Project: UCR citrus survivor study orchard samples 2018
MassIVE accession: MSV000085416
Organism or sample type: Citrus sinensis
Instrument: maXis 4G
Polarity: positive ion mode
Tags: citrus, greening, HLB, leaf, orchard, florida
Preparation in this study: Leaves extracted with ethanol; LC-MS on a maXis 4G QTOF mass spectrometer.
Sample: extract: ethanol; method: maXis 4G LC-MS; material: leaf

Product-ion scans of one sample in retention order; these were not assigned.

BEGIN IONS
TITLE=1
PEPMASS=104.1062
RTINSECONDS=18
86.0588 4
87.0432 13
104.1062 100
END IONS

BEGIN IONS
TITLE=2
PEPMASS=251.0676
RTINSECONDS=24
85.0269 20
86.9875 10
112.0207 9
112.0394 8
146.0445 21
158.0250 10
168.1022 8
176.0773 9
186.0218 63
187.0260 13
204.0298 55
223.0474 9
232.0828 8
251.0701 100
END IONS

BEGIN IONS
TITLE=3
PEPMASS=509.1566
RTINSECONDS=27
113.0346 5
136.0604 15
229.0863 7
245.0776 6
251.0685 54
252.0724 7
259.0981 5
268.1042 16
281.0787 100
282.0823 15
287.0753 6
289.0892 14
299.0876 13
327.1573 6
END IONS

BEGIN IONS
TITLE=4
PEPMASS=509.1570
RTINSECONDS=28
113.0334 10
127.0396 10
136.0606 32
177.0527 7
229.0839 8
251.0675 63
252.0685 12
260.1059 6
268.1034 20
269.0763 7
281.0791 100
282.0804 25
289.0890 23
299.0869 22
END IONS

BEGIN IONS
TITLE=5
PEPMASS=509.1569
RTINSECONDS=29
132.1024 8
136.0621 21
177.0537 7
229.0857 6
251.0692 44
252.0710 12
259.0944 5
268.1045 19
281.0796 100
282.0825 18
289.0905 22
290.1003 6
299.0865 14
327.1565 6
END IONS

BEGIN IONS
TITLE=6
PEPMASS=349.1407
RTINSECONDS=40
121.0225 6
122.0576 4
148.0757 13
150.0554 4
160.0756 64
166.0511 5
168.0644 22
186.0765 21
187.0792 3
190.1364 4
303.1039 4
322.1287 12
347.0964 20
349.1420 100
END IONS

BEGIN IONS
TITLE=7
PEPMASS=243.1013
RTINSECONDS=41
120.0776 5
129.0669 5
131.0483 47
159.0414 6
160.0490 5
173.0599 6
175.0370 9
187.0397 14
189.0558 89
190.0591 7
197.0611 5
201.0531 20
229.0832 13
243.1023 100
END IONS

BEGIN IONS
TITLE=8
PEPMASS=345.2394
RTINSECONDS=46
81.0307 51
113.0347 16
116.0691 100
121.0253 17
125.0562 72
138.0603 24
147.0415 17
161.0614 16
165.0552 18
215.0656 15
229.0834 16
243.1721 73
327.1539 25
345.2384 25
END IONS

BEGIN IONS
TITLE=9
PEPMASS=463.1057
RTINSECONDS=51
105.0336 9
116.0662 14
132.1021 20
146.0584 9
186.0383 8
188.0695 46
189.0769 10
203.0602 10
205.0995 55
205.1318 26
206.1349 12
229.0854 11
243.0473 18
463.1071 100
END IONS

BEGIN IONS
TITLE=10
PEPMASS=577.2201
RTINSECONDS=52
164.1522 4
213.0518 5
229.0901 6
243.1781 4
259.0461 11
259.0907 10
261.0580 14
315.1011 5
337.0526 11
344.0948 5
345.2418 13
346.2410 9
349.1415 100
350.1446 27
END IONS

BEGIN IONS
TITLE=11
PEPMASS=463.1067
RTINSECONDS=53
132.1012 14
146.0560 18
160.0767 33
188.0694 100
189.0717 12
205.0961 42
205.1340 34
229.0898 15
231.0198 12
243.0476 25
259.0968 15
289.0923 12
389.0654 26
463.1087 86
END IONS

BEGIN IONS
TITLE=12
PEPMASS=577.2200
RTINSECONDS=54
205.0969 5
229.0848 8
259.0432 7
259.0945 10
261.0544 10
289.0855 5
315.1025 5
317.0821 5
337.0544 12
338.0571 7
345.2434 10
346.2426 7
349.1407 100
350.1442 30
END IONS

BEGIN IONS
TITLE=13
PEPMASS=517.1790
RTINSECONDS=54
188.0695 7
205.0959 4
217.0474 6
227.0718 10
229.0501 9
243.0485 5
259.0442 4
259.0959 100
260.0990 15
261.0565 6
287.0740 19
289.0884 43
290.0899 6
515.1432 5
END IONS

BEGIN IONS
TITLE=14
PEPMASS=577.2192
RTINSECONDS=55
125.0552 8
175.0387 5
188.0698 11
243.1747 8
259.0409 5
259.0942 14
261.0587 13
337.0541 6
345.2409 11
346.2369 4
347.2483 5
349.1432 100
350.1416 26
351.1523 11
END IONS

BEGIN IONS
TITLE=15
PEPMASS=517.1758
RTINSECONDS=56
188.0714 5
201.0544 4
205.0985 6
217.0471 8
227.0705 4
229.0488 5
243.0535 4
243.1025 3
259.0967 100
260.0979 15
287.0751 10
289.0911 33
290.0907 7
353.0834 4
END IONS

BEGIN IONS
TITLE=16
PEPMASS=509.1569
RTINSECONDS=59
177.0543 11
229.0876 5
251.0684 53
252.0733 9
259.1014 4
269.0761 9
281.0788 100
282.0822 16
289.0912 4
299.0916 15
END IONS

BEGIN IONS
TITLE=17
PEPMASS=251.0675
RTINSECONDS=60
98.0331 2
102.0608 4
105.0303 5
136.0618 38
137.0645 3
142.9554 3
177.0565 3
207.0637 3
217.0278 2
232.0939 2
233.0771 3
234.0949 3
234.1535 2
251.0659 100
END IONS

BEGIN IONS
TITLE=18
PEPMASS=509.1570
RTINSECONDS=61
177.0529 5
229.0860 6
230.0889 3
242.0980 3
251.0688 52
252.0742 10
259.0970 7
269.0818 6
281.0793 100
282.0843 11
287.0747 3
289.0884 6
299.0880 22
300.0935 4
END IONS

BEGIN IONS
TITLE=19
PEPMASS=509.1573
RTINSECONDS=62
136.0601 5
177.0534 4
188.0722 3
189.1220 3
251.0692 65
252.0734 7
259.0950 4
260.0976 4
269.0777 15
270.0808 4
281.0782 100
282.0817 24
289.0906 6
299.0927 12
END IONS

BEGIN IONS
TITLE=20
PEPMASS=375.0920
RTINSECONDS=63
85.0273 3
116.0707 8
127.0384 100
128.0419 7
151.0398 6
163.0384 13
169.0480 4
177.0561 3
289.0548 6
373.1116 4
375.0913 16
END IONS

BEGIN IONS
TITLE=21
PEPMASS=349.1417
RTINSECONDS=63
83.0513 6
85.0624 6
121.0286 11
145.0526 6
149.0925 6
178.9898 6
190.0858 12
228.1240 5
261.0919 6
303.1057 18
304.1054 7
334.0896 7
347.0967 89
349.1417 100
END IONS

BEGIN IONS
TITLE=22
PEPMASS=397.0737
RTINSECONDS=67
121.0639 83
127.0393 19
150.0895 8
152.1058 50
153.1120 6
175.0640 7
234.0807 17
234.1121 18
271.0441 9
356.1723 15
361.1817 6
395.0549 7
395.1423 8
397.0719 100
END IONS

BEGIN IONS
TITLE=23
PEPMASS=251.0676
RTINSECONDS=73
105.0334 8
114.0695 7
127.0399 12
147.0314 7
147.0457 9
163.0348 11
166.0857 8
175.0813 7
177.0523 8
189.0583 6
195.0712 8
203.0513 8
234.1134 8
251.0679 100
END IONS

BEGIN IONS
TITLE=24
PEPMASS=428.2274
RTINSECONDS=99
121.0644 6
128.0703 49
142.0858 18
150.0766 40
167.0721 7
178.0472 7
188.0913 100
189.0960 11
295.1147 25
342.1119 8
366.2232 5
410.2187 15
426.1844 7
428.2283 62
END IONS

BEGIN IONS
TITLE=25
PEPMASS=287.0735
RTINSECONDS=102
127.0378 3
137.0694 3
138.0589 3
153.0174 3
203.0556 3
213.1035 2
218.0794 2
226.1214 4
229.0856 12
268.1510 2
274.0132 2
274.0429 3
280.0906 2
287.0733 100
END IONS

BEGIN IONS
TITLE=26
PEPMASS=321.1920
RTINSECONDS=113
117.0315 7
128.1176 5
145.0280 25
177.0545 100
178.0550 4
248.1272 5
265.1523 4
281.0785 11
304.1652 5
321.1932 69
END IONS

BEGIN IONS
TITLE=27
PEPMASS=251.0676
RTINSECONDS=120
85.0277 12
105.0161 11
109.0307 14
127.0380 10
128.0380 11
133.0994 9
145.0334 13
147.0438 18
147.1168 10
167.0405 12
206.0794 12
207.0975 8
249.1114 16
251.0677 100
END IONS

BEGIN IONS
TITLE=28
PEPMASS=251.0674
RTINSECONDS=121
85.0262 12
86.0967 17
115.0589 10
127.0399 12
143.0807 9
145.1008 13
153.0896 11
154.0400 9
167.0813 9
173.1066 14
188.1322 9
221.0717 13
222.9922 8
251.0668 100
END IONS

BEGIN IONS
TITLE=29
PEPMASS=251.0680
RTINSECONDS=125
120.0439 8
163.0169 9
171.0441 8
173.1374 11
174.0675 7
177.0574 16
177.0867 11
188.0729 9
193.0808 10
196.0959 7
215.1080 8
215.1458 7
249.0895 8
251.0683 100
END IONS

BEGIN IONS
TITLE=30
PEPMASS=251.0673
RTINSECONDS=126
100.0491 13
119.0428 11
124.0815 11
135.0781 11
137.0614 12
144.0968 12
150.0903 16
159.0437 11
177.1649 11
179.0463 13
206.0914 12
226.0572 14
234.0838 13
251.0689 100
END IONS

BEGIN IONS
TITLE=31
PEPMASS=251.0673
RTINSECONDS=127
87.0082 21
127.0373 18
129.0219 11
129.0675 25
155.0838 22
163.1079 16
195.0614 13
200.0766 19
207.1067 16
215.1078 24
215.1485 15
221.0803 15
249.1172 20
251.0697 100
END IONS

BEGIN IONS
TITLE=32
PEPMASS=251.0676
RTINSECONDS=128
93.0677 17
135.0719 17
155.0889 14
161.0873 12
162.0659 14
177.0605 16
218.0802 13
226.7814 15
230.0344 12
231.1049 13
233.1186 18
234.0813 13
249.1164 34
251.0661 100
END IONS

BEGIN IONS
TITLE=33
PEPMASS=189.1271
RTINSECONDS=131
117.0682 14
118.0772 17
128.0657 43
131.0513 27
131.0849 13
133.0991 21
147.0458 15
147.1196 15
156.0964 13
171.1199 24
172.1231 14
173.1365 16
174.1053 22
189.1290 100
END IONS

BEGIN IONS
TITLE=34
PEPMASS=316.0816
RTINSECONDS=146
228.0281 3
230.0439 4
241.0409 2
242.0418 3
243.0491 3
245.0681 3
258.0405 5
273.0627 5
285.0274 4
286.0334 5
300.0503 27
301.0573 59
302.0591 9
316.0826 100
END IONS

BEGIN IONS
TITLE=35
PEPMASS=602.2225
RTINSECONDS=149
175.0609 7
176.0687 10
189.0793 8
190.0857 24
207.0637 13
216.1010 7
232.0963 14
234.1121 100
235.1166 14
327.1620 8
349.1392 8
396.1663 14
600.2050 10
602.2210 54
END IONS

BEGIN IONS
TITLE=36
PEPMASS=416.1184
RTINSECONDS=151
85.0276 26
97.0283 9
105.0178 20
109.0274 14
127.0390 26
136.0389 71
145.0489 29
149.0956 10
159.0307 15
167.1059 30
168.0653 100
169.1215 20
231.0521 18
416.1205 100
END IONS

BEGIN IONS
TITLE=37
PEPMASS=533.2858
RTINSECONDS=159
135.1151 8
175.0401 28
177.0572 9
178.0489 8
201.0536 8
207.0652 100
208.0665 14
259.0959 20
321.2389 9
335.0923 12
337.1043 8
367.1188 11
369.1170 23
533.2842 38
END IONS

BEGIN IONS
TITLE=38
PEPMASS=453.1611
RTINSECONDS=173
173.0704 14
191.0803 21
191.1411 8
209.1548 7
216.0746 7
229.0855 12
273.0599 10
288.0840 17
289.0877 8
307.1295 12
349.1381 23
393.1342 9
436.1352 100
437.1408 17
END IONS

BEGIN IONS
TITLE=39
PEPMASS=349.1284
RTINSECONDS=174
126.9943 4
147.0462 3
167.1070 4
175.0393 10
182.0805 14
207.0651 18
219.1194 4
245.1118 44
246.1184 5
281.1002 5
332.0486 6
347.0764 8
347.1837 4
349.1302 100
END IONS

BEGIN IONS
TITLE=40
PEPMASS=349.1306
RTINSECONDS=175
162.0537 7
164.0671 18
171.0438 7
182.0766 12
187.0753 7
245.1132 25
325.1288 6
329.2533 7
330.1927 7
330.2551 8
332.0532 10
333.0542 7
347.0800 23
349.1339 100
END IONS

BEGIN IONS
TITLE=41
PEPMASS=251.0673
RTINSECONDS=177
79.0524 13
95.0845 11
98.0263 18
104.0685 11
138.1350 12
169.0536 17
178.0528 13
195.0319 12
229.0690 15
238.0784 13
239.0989 13
240.0582 12
244.9979 11
251.0694 100
END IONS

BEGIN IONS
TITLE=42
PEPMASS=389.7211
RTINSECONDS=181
85.0268 18
86.0950 21
119.0839 17
127.0380 31
147.0432 17
207.0627 17
208.0719 18
219.1015 38
307.0863 24
327.1571 23
349.1382 21
375.7188 75
376.2232 17
389.7249 100
END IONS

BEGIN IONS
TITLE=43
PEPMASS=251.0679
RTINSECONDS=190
83.0895 11
85.0273 26
93.0705 11
105.0380 24
113.0614 17
114.0557 23
135.1152 21
140.0764 10
146.1587 10
173.0158 10
195.0618 16
209.0842 14
232.0323 11
251.0708 100
END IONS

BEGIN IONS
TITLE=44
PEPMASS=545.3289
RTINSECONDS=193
177.0535 3
178.0526 3
207.0659 7
218.1172 2
258.0518 4
286.0468 6
301.0699 24
302.1012 8
365.2661 14
366.2731 2
380.1692 2
543.2508 3
543.3129 13
545.3292 100
END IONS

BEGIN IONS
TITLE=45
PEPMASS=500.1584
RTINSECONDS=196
86.0048 14
160.0724 6
173.0844 14
177.0535 7
206.0625 100
207.0659 22
214.0875 10
234.0571 28
235.1690 7
259.0959 18
378.1017 14
396.1107 53
397.1118 14
500.1587 53
END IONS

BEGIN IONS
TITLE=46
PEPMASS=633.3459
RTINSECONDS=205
245.0625 7
289.0532 26
301.0323 8
316.0575 57
331.0817 100
332.0839 10
365.2659 18
367.2783 12
383.2797 12
385.2906 7
587.3424 15
589.3545 11
631.3303 81
633.3470 51
END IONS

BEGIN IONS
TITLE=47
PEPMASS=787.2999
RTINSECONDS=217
127.0399 11
137.0603 12
165.0909 11
187.1127 12
207.0645 27
301.0745 12
333.0958 15
555.2081 17
597.2107 25
615.2251 88
616.2329 28
701.2624 38
702.2606 12
787.3003 100
END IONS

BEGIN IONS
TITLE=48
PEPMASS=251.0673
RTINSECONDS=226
84.9946 9
105.0326 9
117.0688 10
123.0792 16
130.1637 9
132.0567 11
133.0986 12
134.0208 11
134.0988 12
152.0797 9
172.9933 12
205.1230 19
232.0638 15
251.0666 100
END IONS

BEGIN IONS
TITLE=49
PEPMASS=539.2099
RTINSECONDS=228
273.0613 5
275.1989 4
281.0795 43
282.0815 6
288.0873 9
299.0913 5
391.1744 4
393.1548 7
417.2640 6
453.1736 57
454.1739 20
477.2815 5
536.1469 4
539.2117 100
END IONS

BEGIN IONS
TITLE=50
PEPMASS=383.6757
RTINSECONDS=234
298.1321 3
306.1511 2
313.1396 5
355.1767 3
360.6727 3
361.1760 2
361.6730 1
368.6699 7
369.1661 2
369.6773 4
374.6708 16
375.1721 6
375.6795 2
383.6755 100
END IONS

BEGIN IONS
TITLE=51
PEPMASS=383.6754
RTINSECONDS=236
130.0661 21
207.0617 4
257.0799 9
303.1015 4
313.1453 18
314.1482 5
315.1434 4
360.6709 4
368.6741 11
369.1772 5
374.6768 5
375.1688 7
381.0919 4
383.6764 100
END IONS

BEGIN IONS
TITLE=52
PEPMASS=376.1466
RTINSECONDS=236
120.0752 1
130.0640 32
170.0601 6
171.0637 2
231.0742 2
238.0780 1
306.1083 2
322.1093 1
339.1439 3
345.0621 2
362.1455 2
362.6520 2
374.1309 1
376.1472 100
END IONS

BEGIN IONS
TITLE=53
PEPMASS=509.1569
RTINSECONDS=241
123.1151 8
147.1146 8
165.0890 16
241.0912 10
251.0666 66
252.0718 13
269.0782 15
273.2565 9
281.0777 100
282.0825 14
291.2672 9
299.0873 20
463.2339 14
507.2202 86
END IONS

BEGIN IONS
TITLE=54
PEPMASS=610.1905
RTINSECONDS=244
207.0636 22
242.0800 100
243.0831 17
281.0746 7
301.0696 7
303.0865 7
349.1418 87
350.1451 17
351.0833 48
351.2152 8
352.0940 7
381.0946 18
607.2863 9
610.1872 10
END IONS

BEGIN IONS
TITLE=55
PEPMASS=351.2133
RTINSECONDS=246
81.0704 1
117.0692 1
124.0557 1
143.8498 1
175.0365 1
199.0521 1
233.1821 1
273.0676 1
273.1482 1
281.2308 1
286.1074 1
321.0406 2
349.1412 21
351.2156 100
END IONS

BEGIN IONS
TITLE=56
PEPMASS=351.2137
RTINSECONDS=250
95.0488 1
117.0644 1
194.0652 1
197.1058 1
239.0806 1
243.0512 1
244.0725 1
278.1488 1
292.2322 1
294.2398 1
339.9499 1
349.1405 16
349.1885 1
351.2144 100
END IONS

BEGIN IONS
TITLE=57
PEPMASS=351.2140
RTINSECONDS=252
129.1378 3
176.0916 3
202.0048 3
235.0695 3
250.1102 3
266.1161 3
294.2468 4
305.1310 3
310.1320 4
323.1786 3
331.1412 4
349.1396 52
349.1910 5
351.2139 100
END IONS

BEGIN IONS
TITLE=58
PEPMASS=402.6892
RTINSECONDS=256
130.0636 18
131.0703 1
170.0578 1
191.1001 1
249.0575 1
338.1650 1
338.6613 1
339.1534 3
340.1680 1
353.1653 2
380.6879 2
388.6925 2
395.7108 1
402.6895 100
END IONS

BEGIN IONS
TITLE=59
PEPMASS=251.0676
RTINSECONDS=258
87.0415 11
97.0628 14
105.0326 14
111.9841 16
123.0417 10
135.1180 11
136.1096 10
179.0858 12
199.0574 12
207.0621 12
207.1201 13
210.1136 10
222.0746 12
251.0684 100
END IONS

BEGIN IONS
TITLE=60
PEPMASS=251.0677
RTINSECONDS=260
112.9641 8
124.9920 8
169.0613 7
178.0769 11
195.0583 8
195.1366 8
208.0856 10
209.1311 8
215.1801 8
217.0900 10
232.0976 7
233.1192 8
249.1124 9
251.0686 100
END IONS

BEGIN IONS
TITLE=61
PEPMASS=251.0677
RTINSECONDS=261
87.0424 10
97.0634 9
98.9735 10
120.0541 7
133.0239 7
137.1351 7
143.0860 8
159.0697 9
163.1088 10
166.0890 11
207.0748 7
230.0595 10
241.2010 10
251.0708 100
END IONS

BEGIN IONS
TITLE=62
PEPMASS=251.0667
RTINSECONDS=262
95.0809 13
109.0644 12
113.0609 12
149.1344 14
153.0648 13
175.1111 11
176.1143 13
184.0736 16
188.1515 19
190.1260 15
193.0849 12
236.1003 15
249.1414 17
251.0679 100
END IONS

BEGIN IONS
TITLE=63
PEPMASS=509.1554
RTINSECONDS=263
127.0375 6
145.0470 4
147.0420 4
229.0815 5
251.0679 72
252.0697 11
269.0779 4
273.0648 4
277.1210 4
281.0778 100
282.0818 17
299.0852 18
507.2184 13
507.2583 7
END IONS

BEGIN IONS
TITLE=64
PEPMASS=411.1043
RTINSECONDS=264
148.1013 3
188.0619 3
205.0799 2
209.0637 2
211.0597 3
213.0835 2
221.1284 3
229.0818 3
273.0850 2
279.1247 2
381.0557 31
382.0574 8
396.0787 12
411.1063 100
END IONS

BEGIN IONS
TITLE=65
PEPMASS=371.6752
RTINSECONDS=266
271.0579 4
285.1383 2
286.0830 5
299.1405 3
314.0775 4
326.6591 3
328.1481 3
340.6590 3
342.0742 4
349.6626 7
350.1625 4
360.0828 6
362.6710 4
371.6750 100
END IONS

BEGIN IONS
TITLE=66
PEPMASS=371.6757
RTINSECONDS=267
165.0546 2
271.0571 5
286.0841 8
287.0505 2
314.0767 9
317.0601 3
327.6511 4
328.1498 3
342.0729 8
349.6642 9
359.0745 4
360.0853 11
363.1697 3
371.6755 100
END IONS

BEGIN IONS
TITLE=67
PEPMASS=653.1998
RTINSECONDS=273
273.0640 4
288.0847 4
365.0670 6
380.0879 5
381.0523 5
395.1108 100
396.1135 29
397.1004 4
411.1057 23
412.1090 4
END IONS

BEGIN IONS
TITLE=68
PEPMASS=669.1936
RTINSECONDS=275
145.0267 11
165.0905 7
177.0531 48
243.1696 7
345.2394 14
349.1385 19
381.0560 23
396.0831 12
411.1045 100
412.1062 37
413.1090 9
441.1071 7
666.3303 7
667.2580 13
END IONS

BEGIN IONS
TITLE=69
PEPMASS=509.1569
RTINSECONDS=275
135.0803 4
165.0898 4
229.0857 6
251.0684 52
252.0739 9
260.0975 6
269.0759 12
281.0323 6
281.0774 100
282.0822 28
299.0872 23
463.2247 5
506.3687 5
507.2248 12
END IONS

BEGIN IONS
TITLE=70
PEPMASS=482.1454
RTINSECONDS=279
198.0545 4
229.0528 5
229.0746 5
244.0602 67
245.0668 14
251.0677 33
252.0734 8
256.0576 5
259.0935 7
272.0551 64
273.0583 17
274.0686 12
464.1212 5
482.1465 100
END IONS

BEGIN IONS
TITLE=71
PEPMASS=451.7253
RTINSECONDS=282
222.0827 2
249.1322 3
345.6675 3
352.6739 7
359.1630 3
381.1851 3
381.6837 4
388.1952 3
389.7018 3
402.2025 4
431.2752 2
437.7247 7
438.2288 5
451.7251 100
END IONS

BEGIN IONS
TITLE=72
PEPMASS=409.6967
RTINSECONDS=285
130.0640 13
131.0684 4
170.0571 3
185.1201 1
241.0868 2
280.1231 2
339.1741 1
345.1637 3
360.1801 4
360.6794 3
374.1805 3
374.6829 2
395.6946 5
409.6980 100
END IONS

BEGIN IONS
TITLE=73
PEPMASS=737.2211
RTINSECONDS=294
335.0562 5
365.1006 79
366.1023 20
380.0855 5
395.1110 100
396.1140 21
397.1185 4
END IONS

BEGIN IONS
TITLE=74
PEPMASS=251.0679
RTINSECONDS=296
84.9566 11
104.0091 9
133.1012 9
153.0361 9
169.1138 10
170.0766 9
173.1356 21
178.9697 10
182.0403 13
191.0985 10
202.8681 11
205.1097 10
219.0385 21
251.0690 100
END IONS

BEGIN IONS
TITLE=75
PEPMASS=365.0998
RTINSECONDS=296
131.0005 4
193.0485 5
201.1656 6
238.1926 4
261.0378 5
275.2075 8
276.1334 5
335.0552 9
345.1285 5
345.1760 5
349.2541 4
352.0662 4
363.0984 5
365.1008 100
END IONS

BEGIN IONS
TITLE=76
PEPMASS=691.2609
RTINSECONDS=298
373.1296 15
440.1859 12
496.2048 13
497.1788 12
513.1774 13
523.2031 18
525.1790 21
555.1832 14
601.2213 15
628.2180 12
645.2178 21
646.2214 19
663.2344 12
691.2624 100
END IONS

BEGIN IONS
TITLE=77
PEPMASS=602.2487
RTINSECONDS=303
177.0541 30
242.0416 6
265.1573 10
267.0504 7
310.1051 11
324.1236 6
327.1583 6
338.1016 28
339.1016 8
345.0968 15
345.2404 16
349.1410 21
514.1485 8
602.2498 100
END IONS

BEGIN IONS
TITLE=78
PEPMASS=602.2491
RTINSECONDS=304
145.0289 14
177.0574 15
243.1729 28
259.0971 21
260.1061 15
310.1032 16
327.1602 43
338.1041 21
339.0987 16
345.2411 43
346.2481 24
349.1404 89
599.3356 15
602.2465 100
END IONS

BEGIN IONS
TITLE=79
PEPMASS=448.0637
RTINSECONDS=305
136.0208 4
165.9773 7
194.0082 100
195.0120 9
196.0096 4
281.0781 28
282.0768 5
283.0739 5
448.0634 22
END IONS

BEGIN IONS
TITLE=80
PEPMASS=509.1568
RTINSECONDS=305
127.0761 4
251.0678 76
252.0680 4
253.1387 4
269.0786 14
273.0132 4
280.1302 8
281.0799 100
282.0819 22
283.0828 4
299.0890 20
311.1674 4
490.1523 5
507.2482 10
END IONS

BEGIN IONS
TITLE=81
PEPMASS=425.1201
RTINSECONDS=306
105.0327 5
155.0864 6
167.1092 5
177.0081 5
229.0852 9
233.0028 5
282.0984 5
324.1150 5
394.1199 9
395.0764 16
411.0958 5
419.0711 5
423.1560 6
425.1220 100
END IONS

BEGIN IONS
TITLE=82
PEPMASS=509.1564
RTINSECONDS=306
185.1142 5
229.0744 3
251.0683 47
252.0698 13
259.0984 3
269.0741 7
281.0782 100
282.0827 15
299.0883 15
300.0936 5
373.6833 4
506.1327 3
507.2308 4
END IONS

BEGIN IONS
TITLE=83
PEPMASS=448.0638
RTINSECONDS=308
165.9744 12
194.0091 100
195.0098 15
196.0023 11
203.1742 7
229.0781 8
256.0508 8
281.0796 14
293.0677 5
306.1223 7
333.1799 6
409.1523 7
426.1449 7
445.2634 7
END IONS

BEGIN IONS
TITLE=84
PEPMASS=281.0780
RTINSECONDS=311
84.9625 4
87.0414 3
117.0537 3
133.0632 3
133.9935 4
134.0182 4
171.0018 3
205.0678 3
207.0653 3
210.0365 3
233.0337 3
254.1553 3
257.1080 3
281.0806 100
END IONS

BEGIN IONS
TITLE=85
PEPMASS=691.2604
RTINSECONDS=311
273.1858 13
351.2537 16
497.1835 10
513.1744 8
525.1766 14
527.1859 12
556.1926 9
568.1869 11
617.2303 12
618.2233 12
645.2354 11
646.2249 8
659.2416 9
691.2611 100
END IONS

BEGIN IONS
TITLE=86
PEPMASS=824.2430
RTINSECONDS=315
395.0733 21
396.0773 4
410.0966 9
425.1207 100
426.1247 16
END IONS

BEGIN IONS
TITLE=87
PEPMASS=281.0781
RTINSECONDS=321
83.0841 5
139.0044 8
215.0281 6
216.0328 6
224.0360 10
233.0431 11
237.1693 9
251.0618 8
257.0549 11
265.0759 10
266.1393 6
277.0235 6
279.1966 18
281.0772 100
END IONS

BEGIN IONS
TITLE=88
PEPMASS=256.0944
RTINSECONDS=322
189.0535 11
201.0540 20
203.0337 9
205.0488 14
213.0537 8
216.0407 6
217.0505 8
217.0878 5
227.0701 33
229.0491 100
231.1026 5
243.0614 7
244.0686 13
256.0915 7
END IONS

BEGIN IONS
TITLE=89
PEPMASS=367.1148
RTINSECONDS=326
85.1025 13
91.0568 11
95.0834 11
207.0637 10
219.0227 19
233.0398 12
244.0656 13
247.2120 10
269.1741 11
271.1127 13
274.0731 21
325.0658 11
350.2519 10
367.1184 100
END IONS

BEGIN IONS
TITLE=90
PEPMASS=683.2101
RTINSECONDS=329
425.0844 22
426.0860 8
427.1003 4
440.1089 12
455.1317 100
456.1375 17
457.1351 5
END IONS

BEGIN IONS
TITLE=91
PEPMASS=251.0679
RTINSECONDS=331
121.0626 10
123.0084 5
133.0912 7
149.0094 7
173.1387 7
193.0557 7
195.0660 22
196.0645 5
215.1440 5
218.1811 6
222.0497 10
248.0992 6
249.1053 7
251.0652 100
END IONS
